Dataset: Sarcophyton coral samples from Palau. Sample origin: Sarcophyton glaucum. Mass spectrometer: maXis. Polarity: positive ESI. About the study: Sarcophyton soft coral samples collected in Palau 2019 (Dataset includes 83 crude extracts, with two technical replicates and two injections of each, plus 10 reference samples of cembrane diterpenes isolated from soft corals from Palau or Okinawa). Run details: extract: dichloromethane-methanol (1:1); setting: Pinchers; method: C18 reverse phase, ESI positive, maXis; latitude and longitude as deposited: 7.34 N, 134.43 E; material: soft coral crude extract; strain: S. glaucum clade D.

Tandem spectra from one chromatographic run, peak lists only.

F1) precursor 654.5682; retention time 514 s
84.9928 (14), 123.0878 (3), 144.0750 (4), 219.1933 (2), 237.2047 (3), 339.2419 (11), 341.1906 (3), 652.4598 (4), 652.5469 (6), 654.5681 (100)

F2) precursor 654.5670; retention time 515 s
84.9926 (13), 144.0739 (4), 149.1075 (3), 237.2003 (4), 239.2190 (4), 257.2318 (3), 339.2434 (14), 340.2440 (3), 398.3147 (3), 654.5687 (100)

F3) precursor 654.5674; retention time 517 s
84.9936 (13), 144.0743 (3), 237.2027 (5), 239.2215 (3), 262.2402 (4), 339.2421 (14), 340.2467 (4), 516.4748 (5), 534.4850 (3), 654.5685 (100)

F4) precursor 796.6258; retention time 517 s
104.0749 (18), 132.0730 (6), 184.0507 (100), 185.0542 (6), 517.2709 (4), 793.4923 (12), 794.4933 (8), 796.6207 (7)

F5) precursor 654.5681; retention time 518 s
84.9923 (16), 135.0889 (3), 262.2357 (5), 339.2434 (15), 340.2450 (2), 516.4752 (4), 534.4868 (5), 651.4422 (3), 652.5529 (4), 654.5670 (100)

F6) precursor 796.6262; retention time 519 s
104.0746 (10), 132.0733 (5), 184.0508 (56), 185.0540 (4), 517.2745 (24), 518.2791 (8), 793.4905 (100), 794.4938 (63), 796.6229 (3)

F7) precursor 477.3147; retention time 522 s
125.0324 (12), 153.0284 (17), 165.0667 (22), 171.0404 (31), 184.0510 (18), 365.1880 (17), 417.2940 (21), 474.3476 (31), 475.3520 (17), 477.3157 (100)

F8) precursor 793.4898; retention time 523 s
184.0508 (55), 185.0561 (3), 491.2565 (16), 492.2603 (5), 517.2735 (7), 518.2775 (2), 543.2884 (6), 544.2979 (3), 791.5717 (6), 793.4904 (100)

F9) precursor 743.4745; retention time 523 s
184.0506 (34), 185.0545 (1), 309.2306 (3), 428.3661 (1), 491.2564 (14), 492.2620 (3), 493.2722 (12), 494.2749 (3), 495.2866 (2), 743.4735 (100)

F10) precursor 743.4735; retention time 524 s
184.0508 (80), 185.0533 (4), 491.2580 (15), 492.2615 (4), 493.2739 (10), 494.2780 (3), 495.2946 (3), 743.4730 (100)

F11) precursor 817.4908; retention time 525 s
184.0506 (92), 185.0542 (17), 236.1112 (16), 277.1662 (19), 515.2552 (20), 603.4946 (28), 635.5328 (21), 759.5342 (18), 763.5134 (26), 817.4916 (100)

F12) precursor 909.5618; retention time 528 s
104.0762 (1), 307.2162 (1), 653.3152 (3), 654.3219 (1), 659.3607 (6), 660.3654 (2), 661.3625 (1), 747.5048 (1), 748.5115 (1), 909.5611 (100)

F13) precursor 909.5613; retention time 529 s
104.0741 (1), 132.0733 (1), 313.2622 (1), 653.3155 (3), 654.3176 (1), 659.3617 (7), 660.3656 (2), 661.3699 (1), 747.5045 (1), 909.5609 (100)

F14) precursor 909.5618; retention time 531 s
104.0744 (11), 653.3178 (4), 659.3658 (6), 738.5460 (4), 769.4962 (5), 770.4908 (4), 851.5652 (5), 852.5696 (4), 892.6210 (3), 909.5620 (100)

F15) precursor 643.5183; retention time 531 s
262.2368 (64), 263.2407 (11), 264.2512 (10), 280.2487 (26), 500.4794 (92), 501.4819 (35), 502.4924 (17), 518.4905 (100), 519.4930 (38), 520.5010 (17)

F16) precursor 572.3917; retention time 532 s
202.1028 (8), 220.1148 (5), 248.1112 (15), 266.1226 (14), 400.2389 (13), 460.2604 (19), 461.2661 (6), 512.3676 (18), 513.3693 (4), 572.3906 (100)

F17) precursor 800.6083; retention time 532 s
86.0615 (1), 104.0749 (19), 132.0735 (9), 178.0858 (2), 184.0508 (21), 185.0530 (2), 333.2313 (3), 472.3629 (1), 798.6394 (1), 800.6081 (100)

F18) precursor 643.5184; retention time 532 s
262.2372 (65), 263.2402 (12), 280.2488 (24), 281.2519 (6), 500.4798 (100), 501.4825 (35), 502.4912 (10), 518.4900 (100), 519.4938 (37), 520.4986 (12)

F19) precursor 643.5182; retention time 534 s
262.2372 (68), 263.2398 (14), 280.2488 (25), 281.2524 (5), 500.4790 (96), 501.4823 (37), 502.4877 (7), 518.4899 (100), 519.4935 (35), 520.4985 (8)

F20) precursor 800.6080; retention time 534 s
104.0746 (16), 105.0777 (1), 132.0739 (7), 178.0839 (1), 184.0511 (17), 185.0537 (2), 472.3606 (1), 544.3654 (1), 797.6264 (1), 800.6081 (100)

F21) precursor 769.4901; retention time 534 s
184.0510 (100), 185.0557 (5), 339.2775 (6), 493.2727 (9), 517.2735 (12), 518.2800 (3), 625.5197 (32), 626.5226 (17), 627.5247 (4), 769.4896 (76)

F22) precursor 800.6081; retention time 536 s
86.0612 (1), 104.0742 (15), 105.0782 (1), 132.0732 (7), 178.0839 (1), 184.0508 (18), 185.0536 (2), 797.6299 (1), 798.6355 (1), 800.6079 (100)

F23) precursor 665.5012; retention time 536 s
129.9735 (17), 147.9866 (96), 538.5159 (8), 540.4719 (93), 541.4758 (39), 542.4806 (5), 558.4841 (100), 559.4873 (40), 560.4921 (8), 665.5001 (99)

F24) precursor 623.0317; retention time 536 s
262.2368 (10), 393.9625 (19), 413.9691 (10), 455.9820 (14), 475.9893 (15), 477.9842 (30), 540.0035 (84), 541.0066 (10), 558.0140 (27), 623.0316 (100)

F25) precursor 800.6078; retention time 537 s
104.0746 (17), 105.0778 (1), 132.0737 (6), 133.0759 (1), 178.0843 (2), 184.0508 (21), 185.0537 (2), 472.3583 (1), 798.6325 (1), 800.6075 (100)

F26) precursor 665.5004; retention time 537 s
129.9744 (17), 147.9868 (87), 538.5187 (9), 540.4730 (83), 541.4774 (31), 542.4817 (5), 558.4828 (92), 559.4883 (39), 560.4909 (7), 665.4999 (100)

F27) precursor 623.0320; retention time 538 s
393.9635 (15), 413.9679 (9), 415.9648 (11), 455.9819 (16), 475.9896 (15), 477.9856 (27), 540.0050 (82), 541.0067 (9), 558.0139 (26), 623.0323 (100)

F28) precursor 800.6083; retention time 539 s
104.0745 (22), 124.9705 (1), 132.0735 (9), 178.0845 (1), 184.0507 (24), 185.0543 (2), 472.3591 (1), 797.6269 (1), 798.6384 (1), 800.6074 (100)

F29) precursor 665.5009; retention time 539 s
129.9743 (21), 147.9870 (100), 538.5176 (10), 540.4725 (92), 541.4756 (37), 542.4793 (7), 558.4841 (99), 559.4875 (39), 560.4907 (7), 665.5004 (98)

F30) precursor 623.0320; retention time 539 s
262.2374 (10), 393.9625 (15), 413.9717 (10), 415.9662 (10), 455.9818 (13), 475.9891 (15), 477.9845 (30), 540.0031 (77), 558.0140 (23), 623.0316 (100)

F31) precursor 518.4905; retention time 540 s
95.0511 (7), 97.0670 (7), 119.0552 (7), 262.2379 (19), 280.2479 (37), 281.2507 (11), 500.4781 (100), 501.4826 (32), 502.4850 (11), 518.4904 (37)

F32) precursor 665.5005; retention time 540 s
129.9735 (17), 147.9867 (98), 538.5193 (7), 540.4725 (95), 541.4757 (35), 558.4844 (99), 559.4880 (43), 560.4904 (7), 663.4607 (11), 665.5005 (100)

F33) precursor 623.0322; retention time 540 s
331.9432 (11), 393.9624 (19), 413.9709 (11), 415.9659 (10), 455.9810 (16), 475.9889 (17), 477.9844 (33), 540.0035 (82), 558.0155 (25), 623.0317 (100)

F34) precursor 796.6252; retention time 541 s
104.0745 (16), 132.0730 (7), 184.0507 (100), 185.0533 (5), 794.5610 (15), 796.6246 (6)

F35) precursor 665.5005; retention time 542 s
129.9744 (21), 147.9867 (100), 538.5150 (9), 540.4728 (83), 541.4749 (36), 558.4838 (87), 559.4897 (36), 560.4922 (9), 663.4594 (6), 665.5001 (88)

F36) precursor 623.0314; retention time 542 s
331.9413 (9), 393.9628 (18), 413.9697 (12), 415.9666 (12), 455.9814 (15), 475.9896 (18), 477.9849 (33), 540.0034 (84), 558.0146 (28), 623.0309 (100)

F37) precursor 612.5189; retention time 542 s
84.9928 (10), 144.0739 (5), 177.1398 (6), 195.1530 (6), 239.2213 (3), 257.2300 (3), 297.1926 (26), 298.1967 (4), 356.2715 (3), 612.5197 (100)

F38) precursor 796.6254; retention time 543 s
104.0746 (14), 132.0733 (6), 184.0508 (100), 185.0542 (5), 794.5607 (11), 796.6241 (6)

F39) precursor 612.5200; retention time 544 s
84.9931 (18), 144.0751 (4), 177.1415 (7), 195.1527 (6), 239.2183 (5), 257.2331 (5), 297.1926 (24), 298.1960 (4), 610.5015 (4), 612.5198 (100)

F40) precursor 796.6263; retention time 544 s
104.0744 (10), 132.0733 (4), 184.0509 (100), 185.0539 (6), 794.5605 (8), 796.6265 (6)

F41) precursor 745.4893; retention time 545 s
184.0504 (100), 185.0557 (6), 428.3671 (33), 429.3706 (9), 491.2581 (4), 493.2750 (5), 495.2894 (9), 518.4877 (4), 687.4849 (7), 745.4896 (72)

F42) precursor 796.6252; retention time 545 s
104.0744 (10), 132.0735 (4), 184.0507 (100), 185.0543 (6), 794.5634 (4), 796.6251 (7)

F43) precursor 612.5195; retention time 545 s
84.9929 (14), 144.0750 (3), 177.1407 (7), 195.1524 (7), 239.2187 (4), 257.2328 (4), 297.1929 (26), 298.1957 (5), 610.5048 (3), 612.5192 (100)

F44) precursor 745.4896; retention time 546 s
184.0506 (77), 185.0547 (6), 369.2895 (3), 428.3673 (24), 429.3704 (4), 493.2735 (17), 494.2754 (6), 495.2861 (3), 687.4789 (3), 745.4897 (100)

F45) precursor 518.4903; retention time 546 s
97.0661 (6), 256.2494 (6), 262.2375 (26), 280.2479 (25), 281.2505 (5), 334.2965 (6), 500.4776 (100), 501.4845 (43), 515.3737 (6), 518.4908 (28)

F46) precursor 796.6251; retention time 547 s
104.0748 (8), 184.0507 (100), 185.0540 (7), 796.6273 (7)

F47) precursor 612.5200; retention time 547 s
84.9929 (16), 144.0746 (3), 177.1405 (6), 195.1530 (6), 239.2207 (4), 257.2315 (5), 297.1926 (22), 298.1960 (6), 610.5074 (3), 612.5195 (100)

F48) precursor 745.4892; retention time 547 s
184.0506 (46), 185.0533 (3), 309.2318 (2), 428.3672 (12), 429.3690 (3), 493.2733 (26), 494.2781 (8), 495.2874 (2), 687.4822 (3), 745.4890 (100)

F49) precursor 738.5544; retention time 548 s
184.0507 (36), 243.1928 (25), 260.2210 (100), 278.2342 (27), 280.2474 (62), 361.2644 (23), 376.3156 (34), 522.4662 (29), 540.4778 (29), 558.4846 (45)

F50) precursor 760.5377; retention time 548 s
184.0505 (75), 185.0540 (4), 757.5787 (4), 758.5706 (4), 760.5361 (100)

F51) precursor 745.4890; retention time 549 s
184.0505 (100), 185.0539 (6), 428.3668 (18), 493.2718 (7), 687.4842 (6), 745.4876 (37)

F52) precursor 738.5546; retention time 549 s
182.0343 (19), 184.0501 (100), 260.2207 (19), 280.2502 (21), 361.2640 (44), 457.1171 (21), 540.4756 (16), 613.5560 (22), 679.4713 (36), 680.4690 (25)

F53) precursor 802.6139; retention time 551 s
104.0745 (17), 132.0731 (7), 184.0506 (14), 800.6073 (100), 802.6149 (15)

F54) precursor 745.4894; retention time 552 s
184.0508 (69), 185.0539 (4), 428.3669 (10), 429.3706 (3), 489.2411 (8), 497.3056 (16), 498.3061 (4), 687.4829 (3), 745.4891 (100)

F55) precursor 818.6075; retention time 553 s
104.0746 (17), 146.9553 (24), 184.0507 (100), 635.5377 (28), 750.5497 (46), 751.5560 (24), 759.5333 (99), 760.5329 (51), 816.6022 (79), 818.6072 (88)

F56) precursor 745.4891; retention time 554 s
184.0506 (100), 185.0541 (6), 428.3680 (21), 429.3701 (3), 489.2418 (6), 497.3051 (12), 498.3065 (4), 745.4895 (76)

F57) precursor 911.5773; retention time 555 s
104.0743 (2), 313.2616 (1), 314.2653 (1), 655.3293 (3), 659.3618 (6), 660.3652 (2), 661.3667 (1), 749.5197 (1), 750.5241 (1), 911.5766 (100)

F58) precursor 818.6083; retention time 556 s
104.0742 (22), 146.9551 (27), 184.0509 (59), 635.5385 (24), 636.5467 (15), 759.5312 (100), 760.5361 (54), 815.5878 (15), 816.5993 (54), 818.6096 (72)

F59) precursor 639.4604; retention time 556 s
262.2372 (62), 263.2401 (6), 280.2483 (24), 334.3012 (4), 500.4789 (100), 501.4837 (13), 518.4895 (96), 519.4948 (12), 625.5023 (4), 639.4591 (19)

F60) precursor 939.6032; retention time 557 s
528.3001 (1), 937.5892 (2), 939.6029 (100)
